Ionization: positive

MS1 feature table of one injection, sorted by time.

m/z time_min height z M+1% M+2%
451.369 15.36 6.2e1 - - -
487.360 15.36 5.1e1 - - -
426.392 15.36 5.1e1 - - -
554.146 15.36 4.3e1 - - -
690.633 15.36 4.1e1 - - -
352.287 15.36 3.8e1 - - -
113.015 15.37 1.2e2 - - -
529.415 15.37 8.5e1 - - -
554.424 15.37 7.2e1 - - -
471.453 15.37 5.4e1 - - -
541.423 15.37 5.4e1 - - -
611.587 15.37 4.1e1 - - -
594.565 15.37 1.0e2 - - -
450.384 15.37 7.0e1 - - -
581.554 15.37 6.9e1 - - -
614.540 15.37 6.1e1 - - -
141.955 15.37 5.0e1 - - -
637.609 15.37 4.8e1 - - -
412.371 15.37 4.6e1 - - -
678.644 15.37 4.5e1 - - -
467.403 15.38 8.1e1 - - -
145.954 15.38 7.9e1 - - -
357.247 15.38 5.1e1 - - -
461.368 15.38 5.0e1 - - -
730.511 15.38 4.9e1 - - -
425.362 15.38 4.6e1 - - -
452.393 15.39 1.3e2 - - -
465.388 15.39 7.8e1 - - -
436.362 15.39 7.6e1 - - -
573.488 15.39 7.3e1 - - -
146.980 15.39 6.0e1 - - -
439.375 15.39 5.6e1 - - -
447.344 15.39 5.1e1 - - -
286.898 15.39 4.8e1 - - -
795.511 15.39 3.9e1 - - -
666.644 15.39 3.9e1 - - -
377.305 15.39 3.8e1 - - -
111.324 15.39 3.7e1 - - -
704.508 15.39 3.6e1 - - -
614.459 15.40 1.3e2 - - -
